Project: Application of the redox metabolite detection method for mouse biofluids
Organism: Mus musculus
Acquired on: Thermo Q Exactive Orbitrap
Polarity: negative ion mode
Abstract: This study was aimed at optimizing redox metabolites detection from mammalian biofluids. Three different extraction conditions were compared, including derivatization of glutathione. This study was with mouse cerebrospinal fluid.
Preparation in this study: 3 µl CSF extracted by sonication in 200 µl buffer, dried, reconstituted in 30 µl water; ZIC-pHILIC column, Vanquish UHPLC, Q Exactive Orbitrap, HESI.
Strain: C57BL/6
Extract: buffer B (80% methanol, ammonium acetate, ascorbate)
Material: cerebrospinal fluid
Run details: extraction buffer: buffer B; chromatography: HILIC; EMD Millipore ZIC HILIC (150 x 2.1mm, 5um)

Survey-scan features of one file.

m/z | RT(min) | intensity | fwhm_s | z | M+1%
503.146 | 9.31 | 1.5e4 | 9 | - | -
241.012 | 9.33 | 2.8e4 | 11 | - | -
266.991 | 9.33 | 3.2e4 | 9 | - | -
223.010 | 9.33 | 2.7e4 | 12 | - | -
131.071 | 9.33 | 2.5e4 | 97 | - | -
372.956 | 9.33 | 2.5e4 | 8 | - | -
113.036 | 9.33 | 2.3e4 | 24 | - | -
330.999 | 9.33 | 2.1e4 | 12 | - | -
149.061 | 9.33 | 2.1e4 | 14 | - | -
463.041 | 9.33 | 2.0e4 | 8 | - | -
213.143 | 9.33 | 1.9e4 | 39 | - | -
116.072 | 9.33 | 1.8e4 | 17 | - | -
236.174 | 9.33 | 1.7e4 | 18 | - | -
223.076 | 9.33 | 1.7e4 | 14 | - | -
92.025 | 9.36 | 2.8e4 | 116 | - | -
212.075 | 9.36 | 2.4e4 | 14 | - | -
291.006 | 9.36 | 2.1e4 | 11 | - | -
412.948 | 9.36 | 2.0e4 | 6 | - | -
267.015 | 9.36 | 1.9e4 | 21 | - | -
265.164 | 9.36 | 1.9e4 | 5 | - | -
130.051 | 9.36 | 1.7e4 | 15 | - | -
123.045 | 9.36 | 1.6e4 | 11 | - | -
227.129 | 9.36 | 1.6e4 | 8 | - | -
186.115 | 9.36 | 1.6e4 | 8 | - | -
378.973 | 9.38 | 3.5e4 | 14 | - | -
163.113 | 9.38 | 2.2e4 | 35 | - | -
159.103 | 9.38 | 2.1e4 | 14 | - | -
97.030 | 9.38 | 1.9e4 | 33 | - | -
137.987 | 9.38 | 1.6e4 | 15 | - | -
141.056 | 9.41 | 1.8e4 | 15 | - | -
199.134 | 9.41 | 1.7e4 | 9 | - | -
269.212 | 9.41 | 1.7e4 | 9 | - | -
279.053 | 9.43 | 8.8e4 | 5 | - | -
181.014 | 9.43 | 4.2e4 | 23 | - | -
154.999 | 9.43 | 2.5e4 | 6 | - | -
254.919 | 9.43 | 1.6e4 | 21 | - | -
159.030 | 9.43 | 1.6e4 | 6 | - | -
170.997 | 9.43 | 1.5e4 | 6 | - | -
134.046 | 9.46 | 5.4e4 | 24 | - | -
169.087 | 9.46 | 4.0e4 | 48 | - | -
197.009 | 9.46 | 3.9e4 | 15 | - | -
148.962 | 9.46 | 2.0e4 | 12 | - | -
363.091 | 9.46 | 1.7e4 | 11 | - | -
192.103 | 9.46 | 1.7e4 | 11 | - | -
464.991 | 9.46 | 1.6e4 | 5 | - | -
141.019 | 9.46 | 1.6e4 | 17 | - | -
134.865 | 9.46 | 1.5e4 | 9 | - | -
298.914 | 9.48 | 4.4e4 | 42 | - | -
221.155 | 9.48 | 1.7e4 | 7 | - | -
262.153 | 9.48 | 1.6e4 | 21 | - | -
156.955 | 9.48 | 1.6e4 | 8 | - | -
318.047 | 9.51 | 2.3e4 | 9 | - | -
159.103 | 9.51 | 1.7e4 | 6 | - | -
426.861 | 9.51 | 1.5e4 | 3 | - | -
220.936 | 9.53 | 3.6e4 | 6 | - | -
93.019 | 9.53 | 3.4e4 | 18 | - | -
400.869 | 9.53 | 3.2e4 | 17 | - | -
144.976 | 9.53 | 2.3e4 | 88 | - | -
257.240 | 9.53 | 1.5e4 | 8 | - | -
268.924 | 9.55 | 2.0e4 | 7 | - | -
279.053 | 9.56 | 7.7e4 | 3 | - | -
394.965 | 9.56 | 6.8e4 | 3 | - | -
320.896 | 9.56 | 4.2e4 | 73 | 1 | 24
235.121 | 9.56 | 4.0e4 | 23 | - | -
394.851 | 9.56 | 3.5e4 | 14 | - | -
208.935 | 9.56 | 2.8e4 | 20 | - | -
360.888 | 9.56 | 2.6e4 | 11 | - | -
309.174 | 9.56 | 2.5e4 | 9 | - | -
350.870 | 9.56 | 2.4e4 | 14 | - | -
292.891 | 9.56 | 2.3e4 | 5 | - | -
169.098 | 9.56 | 2.2e4 | 33 | - | -
166.957 | 9.56 | 2.2e4 | 85 | - | -
126.020 | 9.56 | 2.1e4 | 20 | - | -
273.025 | 9.56 | 2.0e4 | 9 | - | -
196.011 | 9.56 | 1.8e4 | 12 | - | -
146.966 | 9.56 | 1.8e4 | 9 | - | -
105.936 | 9.56 | 1.7e4 | 9 | - | -
259.921 | 9.56 | 1.6e4 | 23 | - | -
286.922 | 9.56 | 1.6e4 | 15 | - | -
416.084 | 9.56 | 1.5e4 | 6 | - | -
150.938 | 9.56 | 1.5e4 | 15 | - | -
225.099 | 9.58 | 7.9e4 | 16 | - | -
312.914 | 9.58 | 3.8e4 | 14 | - | -
213.143 | 9.58 | 1.8e4 | 6 | - | -
159.030 | 9.58 | 1.7e4 | 17 | - | -
312.902 | 9.61 | 2.3e4 | 8 | - | -
279.053 | 9.63 | 3.9e4 | 3 | - | -
244.906 | 9.63 | 4.7e4 | 71 | - | -
178.096 | 9.63 | 3.5e4 | 120 | - | -
134.049 | 9.63 | 2.2e4 | 8 | - | -
151.077 | 9.63 | 2.2e4 | 60 | - | -
174.042 | 9.66 | 8.5e4 | 15 | - | -
297.037 | 9.66 | 4.4e4 | 14 | - | -
100.040 | 9.66 | 3.7e4 | 89 | - | -
154.015 | 9.66 | 3.5e4 | 26 | - | -
212.002 | 9.66 | 3.5e4 | 24 | - | -
146.046 | 9.66 | 2.3e4 | 12 | - | -
201.113 | 9.66 | 1.8e4 | 9 | - | -
276.932 | 9.68 | 3.9e4 | 45 | - | -
214.034 | 9.68 | 3.6e4 | 15 | - | -
319.999 | 9.68 | 1.7e4 | 9 | - | -
394.966 | 9.70 | 5.9e4 | 3 | - | -
279.053 | 9.70 | 4.4e4 | 4 | - | -
434.843 | 9.70 | 1.7e4 | 15 | - | -
108.042 | 9.71 | 8.9e4 | 20 | - | -
280.006 | 9.71 | 3.3e4 | 11 | - | -
107.067 | 9.71 | 2.7e4 | 14 | - | -
133.066 | 9.71 | 2.2e4 | 60 | - | -
130.051 | 9.71 | 2.1e4 | 23 | - | -
201.004 | 9.71 | 1.9e4 | 17 | - | -
105.936 | 9.71 | 1.8e4 | 9 | - | -
166.066 | 9.71 | 1.7e4 | 17 | - | -
233.924 | 9.71 | 1.6e4 | 14 | - | -
334.896 | 9.73 | 5.3e4 | 34 | - | -
123.009 | 9.73 | 2.4e4 | 25 | - | -
208.935 | 9.73 | 1.8e4 | 9 | - | -
265.957 | 9.73 | 1.7e4 | 8 | - | -
126.092 | 9.73 | 1.5e4 | 9 | - | -
246.930 | 9.76 | 6.3e4 | 73 | 1 | 16
116.960 | 9.76 | 4.6e4 | 390 | - | -
125.036 | 9.76 | 1.8e4 | 8 | - | -
270.252 | 9.76 | 1.6e4 | 5 | - | -
197.009 | 9.78 | 1.6e4 | 8 | - | -
410.826 | 9.78 | 1.5e4 | 6 | - | -
254.919 | 9.78 | 1.5e4 | 9 | - | -
304.068 | 9.81 | 7.8e4 | 14 | - | -
134.047 | 9.81 | 3.5e4 | 15 | - | -
310.878 | 9.81 | 3.1e4 | 50 | - | -
80.012 | 9.81 | 2.3e4 | 8 | - | -
145.087 | 9.81 | 2.2e4 | 9 | - | -
126.020 | 9.81 | 2.2e4 | 79 | - | -
234.026 | 9.81 | 2.0e4 | 17 | - | -
152.989 | 9.81 | 1.7e4 | 11 | - | -
130.087 | 9.81 | 1.7e4 | 9 | - | -
269.212 | 9.81 | 1.6e4 | 8 | - | -
221.118 | 9.81 | 1.6e4 | 10 | - | -
440.861 | 9.81 | 1.5e4 | 6 | - | -
199.015 | 9.83 | 3.7e4 | 14 | - | -
125.061 | 9.83 | 1.8e4 | 26 | - | -
262.908 | 9.86 | 7.9e4 | 73 | - | -
204.913 | 9.86 | 7.9e4 | 83 | - | -
159.023 | 9.86 | 6.9e4 | 12 | - | -
279.053 | 9.86 | 5.9e4 | 5 | - | -
150.002 | 9.86 | 3.2e4 | 172 | - | -
132.030 | 9.86 | 2.5e4 | 15 | - | -
260.929 | 9.86 | 2.3e4 | 12 | - | -
319.900 | 9.86 | 2.2e4 | 8 | - | -
112.040 | 9.86 | 2.2e4 | 30 | - | -
223.134 | 9.86 | 2.2e4 | 7 | - | -
159.103 | 9.86 | 2.2e4 | 108 | - | -
212.075 | 9.86 | 1.8e4 | 43 | - | -
153.031 | 9.86 | 1.7e4 | 8 | - | -
154.960 | 9.86 | 1.7e4 | 8 | - | -
166.044 | 9.86 | 1.6e4 | 21 | - | -
174.088 | 9.88 | 3.5e4 | 14 | - | -
221.182 | 9.88 | 2.5e4 | 15 | - | -
264.987 | 9.88 | 2.4e4 | 12 | - | -
211.134 | 9.88 | 2.2e4 | 60 | - | -
163.077 | 9.88 | 1.9e4 | 22 | - | -
278.051 | 9.88 | 1.8e4 | 9 | - | -
160.025 | 9.88 | 1.8e4 | 16 | - | -
156.954 | 9.88 | 1.8e4 | 24 | - | -
265.164 | 9.88 | 1.6e4 | 5 | - | -
78.967 | 9.88 | 1.6e4 | 13 | - | -
74.994 | 9.91 | 5.8e4 | 44 | - | -
131.083 | 9.91 | 3.8e4 | 14 | - | -
194.082 | 9.91 | 3.4e4 | 32 | - | -
165.997 | 9.91 | 2.0e4 | 24 | - | -
224.028 | 9.91 | 1.7e4 | 8 | - | -
130.999 | 9.91 | 1.6e4 | 8 | - | -
394.965 | 9.93 | 7.1e4 | 3 | - | -
279.053 | 9.93 | 7.8e4 | 3 | - | -
294.904 | 9.93 | 7.0e4 | 62 | - | -
167.038 | 9.93 | 2.3e4 | 34 | - | -
141.056 | 9.93 | 2.0e4 | 39 | - | -
197.958 | 9.93 | 1.7e4 | 36 | - | -
416.842 | 9.96 | 1.7e4 | 6 | - | -
170.082 | 9.96 | 1.5e4 | 30 | - | -
171.007 | 9.98 | 5.8e4 | 17 | - | -
188.955 | 9.98 | 2.0e4 | 18 | - | -
125.036 | 9.98 | 1.6e4 | 13 | - | -
148.962 | 10.02 | 2.3e4 | 67 | - | -
125.061 | 10.02 | 2.1e4 | 26 | - | -
196.936 | 10.02 | 1.5e4 | 40 | - | -
221.118 | 10.02 | 1.5e4 | 14 | - | -
292.003 | 10.06 | 3.9e4 | 11 | - | -
103.999 | 10.06 | 3.1e4 | 71 | - | -
294.179 | 10.06 | 2.7e4 | 14 | - | -
142.999 | 10.06 | 2.4e4 | 25 | - | -
169.098 | 10.06 | 2.4e4 | 39 | - | -
257.925 | 10.06 | 2.4e4 | 8 | - | -
77.970 | 10.06 | 1.8e4 | 41 | - | -
261.097 | 10.06 | 1.7e4 | 11 | - | -
223.076 | 10.06 | 1.7e4 | 8 | - | -
249.034 | 10.06 | 1.6e4 | 6 | - | -
241.035 | 10.06 | 1.6e4 | 4 | - | -
235.954 | 10.06 | 1.5e4 | 12 | - | -
234.933 | 10.06 | 1.5e4 | 8 | - | -
227.129 | 10.06 | 1.5e4 | 13 | - | -
306.897 | 10.09 | 2.9e4 | 5 | - | -
